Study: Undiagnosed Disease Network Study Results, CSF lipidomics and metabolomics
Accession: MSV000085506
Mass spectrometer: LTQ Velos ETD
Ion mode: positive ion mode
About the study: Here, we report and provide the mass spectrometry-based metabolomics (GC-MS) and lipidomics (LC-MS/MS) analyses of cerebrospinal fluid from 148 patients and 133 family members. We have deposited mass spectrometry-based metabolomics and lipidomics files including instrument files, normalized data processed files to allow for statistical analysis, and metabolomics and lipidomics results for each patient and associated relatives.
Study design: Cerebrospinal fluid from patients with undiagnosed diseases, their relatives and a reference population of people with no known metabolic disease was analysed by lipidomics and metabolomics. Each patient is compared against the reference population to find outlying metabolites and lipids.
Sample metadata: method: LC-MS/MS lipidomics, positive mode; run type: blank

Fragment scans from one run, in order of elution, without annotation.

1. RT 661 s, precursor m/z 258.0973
103.1003[125], 145.1526[120], 183.0706[296], 186.0534[251],
197.0785[208], 198.1274[280], 199.1199[267], 200.1071[218],
214.1015[116], 219.1259[150], 221.2707[101], 222.0862[133],
230.1881[117], 241.1729[999]

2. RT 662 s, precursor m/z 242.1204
81.0890[122], 142.0472[92], 165.1374[150], 168.2108[95],
170.1470[149], 178.1661[122], 182.0795[999], 183.0830[101],
196.0432[303], 200.1362[291], 204.1495[90], 206.1115[108],
224.2603[480], 225.2329[304]

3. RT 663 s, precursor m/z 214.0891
88.1156[450], 100.0259[73], 111.9989[113], 123.9397[220],
137.1705[177], 142.1688[269], 158.1925[530], 168.1086[445],
169.1162[520], 173.1904[72], 186.2032[103], 195.1979[999],
196.1610[724], 197.2086[144]

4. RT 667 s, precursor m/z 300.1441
81.0627[55], 134.0764[97], 168.1826[100], 181.8971[93],
216.1976[37], 223.0807[90], 239.1063[111], 240.1380[143],
242.0912[205], 256.9678[59], 262.0608[37], 269.9729[136],
271.2634[41], 283.1728[999]

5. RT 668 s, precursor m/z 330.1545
145.1062[187], 186.0647[999], 207.1170[122], 237.2671[61],
256.1803[60], 258.0818[119], 269.1584[111], 270.1367[369],
272.1034[124], 293.8764[81], 295.2272[93], 311.3138[183],
312.1542[393], 313.2626[169]

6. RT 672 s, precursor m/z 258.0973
112.0852[243], 168.0414[279], 170.0998[211], 183.1435[645],
186.0158[619], 196.0844[340], 198.1003[454], 198.9407[397],
199.8993[286], 200.8791[472], 215.2735[192], 216.0883[267],
216.9299[689], 241.1304[999]

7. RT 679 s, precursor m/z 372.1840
186.0530[66], 259.1422[48], 260.3065[66], 268.3106[32],
287.2070[28], 294.9902[28], 300.1244[25], 313.2730[30],
314.1302[41], 336.0541[45], 354.2880[169], 355.3356[83],
356.1787[30], 372.1856[999]

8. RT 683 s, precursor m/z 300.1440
168.1207[135], 188.0290[58], 195.9177[86], 199.2257[173],
232.2756[84], 240.8764[78], 242.0704[186], 255.2892[83],
258.2433[115], 264.2621[228], 265.2602[268], 271.1850[105],
281.2955[94], 283.2139[999]

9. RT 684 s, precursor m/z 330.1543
145.0650[386], 185.9984[999], 207.1410[189], 237.2039[101],
238.2929[119], 255.2719[123], 258.1186[76], 268.1805[228],
269.2402[159], 270.1912[440], 271.0778[119], 311.2882[175],
312.2897[422], 313.2108[182]

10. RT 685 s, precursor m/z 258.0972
141.1175[174], 168.1882[200], 183.1601[112], 184.2167[241],
186.1464[260], 198.0949[389], 201.2299[247], 212.0730[187],
215.2661[222], 222.0651[212], 223.0977[132], 240.2725[978],
241.2012[999], 241.8467[158]

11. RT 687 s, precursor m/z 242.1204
81.0473[62], 122.9901[60], 156.0981[75], 157.0003[97],
178.2273[127], 182.1410[999], 183.1508[373], 196.2141[205],
197.1019[59], 200.0674[166], 206.2124[221], 214.1854[88],
224.0967[595], 225.2416[340]

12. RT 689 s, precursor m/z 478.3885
358.0808[250], 393.0738[139], 418.0738[292], 419.0795[321],
420.0225[205], 433.3247[138], 438.0380[214], 442.1347[286],
443.2271[378], 455.7019[130], 460.2064[999], 461.3138[935],
466.2460[146], 469.3295[265]

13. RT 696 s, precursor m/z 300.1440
138.9862[59], 154.0974[64], 180.1491[109], 210.1490[132],
220.2816[117], 226.2481[72], 240.0751[449], 241.1614[87],
244.2850[76], 245.0577[174], 258.1927[168], 263.0496[68],
282.2762[684], 283.2558[999]

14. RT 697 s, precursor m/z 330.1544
73.0790[79], 145.1200[137], 186.1109[999], 207.1199[174],
213.1959[65], 237.2818[70], 256.1938[74], 258.1508[142],
268.3358[200], 270.2668[331], 272.1163[130], 311.2729[170],
312.1767[270], 313.1443[88]

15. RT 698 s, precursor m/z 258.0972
162.0369[72], 186.1797[277], 196.1273[97], 198.0680[190],
198.9501[231], 199.8941[89], 200.9892[142], 216.1166[164],
218.2466[95], 222.1043[270], 223.1751[72], 226.1228[88],
240.1215[999], 241.1000[689]

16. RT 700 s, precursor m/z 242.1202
106.1015[76], 136.0600[73], 143.1325[54], 153.1494[38],
167.9836[38], 182.0055[580], 183.1902[288], 185.2297[38],
196.0751[90], 198.0730[73], 200.1236[418], 204.0666[42],
224.1984[999], 225.2139[418]

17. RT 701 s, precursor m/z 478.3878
357.1622[163], 358.2490[164], 392.8383[160], 410.3278[138],
418.1704[174], 419.1217[273], 420.2877[182], 421.1351[351],
439.9936[128], 441.0415[151], 442.2994[231], 443.1809[178],
460.2357[952], 461.2577[999]

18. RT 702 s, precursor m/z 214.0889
71.0356[153], 81.0651[40], 86.1040[89], 99.0956[116],
114.1400[150], 149.0745[118], 155.1037[167], 156.0732[79],
158.1270[399], 168.0096[153], 172.0107[144], 178.2137[353],
196.0752[231], 197.0416[999]

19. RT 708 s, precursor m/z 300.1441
119.0309[55], 167.1945[39], 168.0644[215], 195.9559[51],
199.1875[169], 240.0817[295], 241.2641[62], 242.1218[99],
245.2247[41], 258.9275[82], 265.0139[283], 281.1134[84],
282.1508[762], 283.1676[999]

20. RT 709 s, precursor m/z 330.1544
145.1829[172], 186.0902[999], 207.1773[147], 231.2818[45],
237.2432[84], 238.2612[122], 256.2278[57], 258.1602[98],
272.1590[185], 288.8849[45], 294.0753[88], 295.1982[49],
312.2677[222], 313.1494[109]

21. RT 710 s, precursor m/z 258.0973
109.0644[161], 170.1741[160], 183.2341[291], 185.9910[495],
197.7828[369], 200.0588[240], 201.1828[325], 220.0591[293],
222.1920[201], 226.0260[270], 230.1498[162], 239.0480[183],
240.1628[887], 241.2163[999]

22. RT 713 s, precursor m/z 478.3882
392.8312[130], 405.2817[170], 416.1921[80], 418.1017[89],
418.9777[234], 419.9353[161], 420.9773[300], 434.3229[96],
438.1780[86], 439.8751[77], 442.2784[255], 442.9866[177],
460.2753[999], 461.2071[564]

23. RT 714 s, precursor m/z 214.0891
99.0956[95], 113.0406[157], 123.1144[86], 131.9998[93],
139.1044[68], 141.1750[124], 158.1572[307], 168.0730[279],
172.1289[366], 172.9662[337], 173.8685[181], 182.1808[112],
196.0944[999], 196.9274[206]

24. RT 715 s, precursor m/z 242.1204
72.0818[22], 109.1030[79], 154.0462[49], 168.1687[32],
170.0042[66], 182.2214[999], 183.2307[221], 184.1278[34],
196.2260[101], 199.0110[33], 200.1843[287], 201.0217[111],
207.1124[27], 225.2487[456]

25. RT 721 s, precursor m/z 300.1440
93.0948[109], 111.0334[69], 126.0971[80], 168.0043[134],
194.0643[268], 231.1779[93], 232.1958[84], 240.0699[159],
243.0619[64], 255.8806[205], 262.0864[132], 265.1416[138],
282.2284[448], 283.1527[999]

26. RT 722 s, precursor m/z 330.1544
145.1599[353], 186.1073[999], 207.1343[193], 237.2851[118],
238.2065[181], 255.2386[112], 258.1553[232], 268.3340[380],
270.2531[499], 270.9895[139], 272.0219[188], 289.2873[136],
294.0348[147], 312.3545[315]

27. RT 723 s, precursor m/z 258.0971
131.1331[382], 168.0917[312], 183.2253[488], 186.0306[328],
198.1162[308], 199.0299[100], 199.8820[254], 202.1584[225],
216.0580[200], 216.8720[104], 220.0851[186], 222.0865[105],
240.2209[999], 241.1562[842]

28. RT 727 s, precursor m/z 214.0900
86.1235[307], 88.0947[570], 96.1230[300], 99.0328[260],
114.0761[300], 128.0132[294], 138.1147[427], 157.1761[499],
168.2154[804], 169.9617[284], 172.1653[999], 185.0976[469],
186.1543[450], 197.2164[408]

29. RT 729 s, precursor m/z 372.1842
129.0253[287], 147.0518[213], 186.1398[352], 242.2727[209],
259.2794[302], 260.1956[999], 283.2065[257], 286.9918[131],
311.8287[391], 316.2614[182], 353.6901[224], 354.3568[500],
355.2330[695], 356.1712[399]

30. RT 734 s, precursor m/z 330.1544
73.1046[75], 145.1314[272], 186.0600[999], 207.1377[294],
213.1678[66], 237.2309[80], 254.0541[65], 258.0350[308],
268.3180[297], 270.3398[326], 293.9897[154], 311.2426[107],
312.1832[250], 313.1556[155]

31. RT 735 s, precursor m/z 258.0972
80.9826[155], 174.0837[122], 186.0257[114], 199.0043[257],
199.9457[193], 201.2589[147], 215.1457[154], 216.1222[98],
222.0536[130], 223.1940[216], 228.2043[98], 229.1219[125],
240.1774[999], 241.1952[683]

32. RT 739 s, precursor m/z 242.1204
81.0252[73], 100.1213[61], 164.9495[102], 170.2211[63],
182.0864[999], 183.1413[334], 185.0422[53], 196.1463[108],
199.1023[62], 200.2015[337], 206.1478[77], 209.2011[58],
224.1388[383], 225.2016[322]

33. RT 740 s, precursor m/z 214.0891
99.0636[101], 109.1492[183], 111.9722[88], 131.0462[188],
146.1790[216], 154.9705[379], 157.0380[181], 158.0460[225],
168.1143[185], 172.1077[227], 178.0508[173], 195.2297[362],
196.1112[681], 197.1350[999]

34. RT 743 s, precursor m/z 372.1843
129.0782[317], 147.1041[218], 159.0725[295], 186.0370[437],
259.2461[640], 260.1203[667], 283.3377[454], 312.2715[257],
313.3885[238], 314.0435[213], 314.9961[242], 337.1713[291],
353.9976[999], 355.1393[717]

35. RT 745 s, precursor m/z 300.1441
135.0977[81], 185.2064[170], 186.0215[76], 201.1657[78],
226.1864[86], 239.0279[247], 240.1557[344], 240.9234[76],
242.1064[195], 254.0818[147], 268.0276[115], 282.1925[801],
283.1436[999], 284.7339[163]

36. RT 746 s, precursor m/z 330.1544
145.0887[260], 186.1199[999], 207.1783[181], 237.2288[174],
255.2475[136], 256.2399[167], 268.2502[257], 270.3071[552],
272.0636[256], 293.8467[166], 295.1085[156], 311.2213[210],
312.2654[360], 313.2423[220]

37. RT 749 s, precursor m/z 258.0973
57.0558[170], 89.0288[104], 161.0404[111], 170.1387[243],
184.2271[258], 198.0529[564], 199.0062[156], 213.9622[205],
215.9378[343], 230.2496[250], 239.1882[213], 240.0839[982],
241.1623[999], 241.8023[191]

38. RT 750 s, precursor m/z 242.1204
143.1517[59], 174.1000[25], 182.1043[999], 183.2040[51],
184.0928[88], 186.1823[141], 200.0607[221], 206.1848[66],
214.2510[66], 224.1451[345], 225.2468[64]

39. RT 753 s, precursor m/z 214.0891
71.0195[116], 88.0243[594], 122.1660[133], 152.1794[226],
153.1776[253], 155.1401[304], 156.1968[185], 157.1499[220],
158.0895[190], 165.1593[173], 173.1537[234], 179.0364[249],
196.1377[999], 197.1545[566]

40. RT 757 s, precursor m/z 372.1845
186.0244[517], 251.0743[287], 259.2475[324], 260.1772[999],
269.2932[328], 283.2433[535], 300.1913[243], 312.1161[212],
314.9501[346], 329.0323[201], 337.1437[199], 353.1096[201],
354.1477[944], 355.1699[726]

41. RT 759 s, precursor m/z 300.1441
122.0247[250], 180.9925[163], 240.1042[87], 241.2780[96],
243.1935[90], 245.1751[122], 249.1820[102], 256.0816[82],
258.7783[266], 265.1885[101], 268.3160[149], 270.9900[81],
280.8154[235], 283.1325[999]

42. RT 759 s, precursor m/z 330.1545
145.1159[417], 183.0886[81], 186.1306[999], 207.1530[141],
255.2875[92], 258.1784[338], 269.2659[219], 270.2023[394],
271.0782[109], 272.1172[269], 273.0589[97], 311.3225[275],
312.2207[279], 313.2901[160]

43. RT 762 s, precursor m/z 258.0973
181.0894[173], 184.0911[130], 186.0619[285], 196.9477[122],
198.0452[483], 198.9793[246], 200.0506[127], 201.0492[187],
202.0721[160], 216.2109[305], 226.1235[156], 239.2343[340],
240.1318[502], 241.0818[999]

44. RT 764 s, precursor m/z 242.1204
110.9566[67], 130.0810[43], 153.1250[56], 170.1976[45],
179.1955[59], 182.0770[999], 183.0915[239], 196.1792[323],
200.1741[169], 201.0164[93], 206.1225[87], 214.2747[111],
224.1620[502], 225.1778[253]

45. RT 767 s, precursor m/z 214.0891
106.1320[79], 136.1465[284], 137.1785[102], 138.0925[99],
139.1022[126], 153.1110[96], 157.0464[185], 158.1599[186],
166.1865[101], 169.2111[84], 178.0892[87], 179.0856[127],
196.2254[427], 197.2132[999]

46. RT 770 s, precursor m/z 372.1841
159.0852[30], 186.0126[135], 187.1078[45], 259.2733[49],
260.2917[49], 283.1210[29], 286.7256[28], 313.0880[28],
314.2347[45], 314.9243[34], 336.9295[30], 354.2634[110],
355.1240[118], 372.1842[999]

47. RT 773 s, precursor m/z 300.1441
106.0597[108], 130.0149[69], 165.0345[104], 168.0764[74],
183.0188[70], 199.0872[332], 219.1076[137], 240.0310[263],
241.9480[113], 255.2181[89], 258.2551[77], 265.1927[188],
282.2005[529], 283.1943[999]

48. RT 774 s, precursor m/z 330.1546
145.0728[208], 186.0321[999], 207.1250[89], 238.1322[168],
255.2236[134], 258.1626[149], 268.3085[447], 269.3243[143],
270.1391[545], 270.8033[107], 272.1378[85], 311.2788[161],
312.2475[326], 313.2529[191]

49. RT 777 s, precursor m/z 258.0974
109.1281[327], 126.0853[91], 130.0258[121], 186.1208[279],
196.0868[119], 197.0282[101], 198.0317[746], 216.0042[171],
216.9214[87], 220.1764[107], 223.0948[107], 238.2831[110],
240.1747[999], 241.1908[253]

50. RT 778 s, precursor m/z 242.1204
121.0422[81], 141.1028[75], 156.1537[174], 170.1469[50],
182.0864[999], 182.9518[183], 195.0336[129], 196.1693[530],
199.9377[450], 200.9898[78], 207.2133[97], 224.1040[508],
225.0734[472], 225.7759[46]

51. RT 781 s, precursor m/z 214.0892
58.0586[222], 122.1355[665], 126.9882[57], 139.0123[162],
140.0142[131], 142.1006[131], 155.1138[173], 157.1216[632],
157.9532[548], 178.9828[277], 182.2189[62], 195.1736[293],
196.2305[999], 197.2105[959]

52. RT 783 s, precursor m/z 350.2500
115.0474[37], 143.1387[62], 144.1721[63], 171.0874[999],
218.0892[898], 332.1699[36]

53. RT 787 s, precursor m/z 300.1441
168.1240[233], 180.1644[66], 180.7946[66], 218.9843[43],
240.0923[220], 240.9985[91], 242.1606[429], 242.9525[131],
254.2641[208], 265.2252[241], 272.1187[92], 281.2194[86],
282.3309[579], 283.2732[999]

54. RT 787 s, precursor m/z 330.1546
73.1075[71], 145.1591[217], 185.9555[999], 207.1516[207],
256.2511[153], 258.1458[181], 268.2392[351], 270.3060[262],
273.0034[132], 289.0943[79], 294.1489[104], 311.2632[123],
312.2188[344], 313.1918[203]

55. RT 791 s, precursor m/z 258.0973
119.1001[114], 168.1065[123], 174.0187[124], 183.1815[302],
197.2404[199], 198.1006[431], 200.0499[215], 216.8588[188],
221.9925[127], 222.7719[256], 230.1995[176], 239.1478[209],
240.2488[594], 241.1754[999]

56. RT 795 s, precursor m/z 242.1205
166.0945[52], 179.0180[81], 180.2292[144], 180.8386[56],
182.0512[999], 184.1204[79], 196.0252[98], 197.8095[116],
200.1867[372], 205.9797[129], 211.9243[72], 214.0002[60],
224.2284[667], 225.2348[343]

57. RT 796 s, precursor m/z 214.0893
86.1058[134], 123.1166[165], 131.8813[334], 138.1143[127],
154.1632[450], 155.1915[229], 158.2009[640], 168.0847[401],
169.2176[120], 172.1145[467], 178.0432[177], 195.2452[240],
196.1880[999], 197.0911[173]

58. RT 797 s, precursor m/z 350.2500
86.0658[31], 115.0522[32], 143.0797[70], 144.1610[57],
171.1158[999], 189.0605[23], 218.1158[962], 332.1709[49]

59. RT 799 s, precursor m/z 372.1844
186.1723[726], 187.1495[329], 259.2232[272], 260.2355[376],
269.2375[152], 283.3190[192], 304.1114[153], 313.1868[388],
314.3380[394], 335.9251[168], 353.4338[151], 354.2599[441],
355.2512[999], 356.1355[466]

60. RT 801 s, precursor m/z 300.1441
125.0337[122], 147.0871[157], 169.0695[272], 199.0770[251],
232.2759[344], 239.8264[198], 240.8600[221], 242.0442[222],
242.8752[173], 254.2950[148], 256.0096[109], 265.2470[267],
282.2447[860], 283.1541[999]
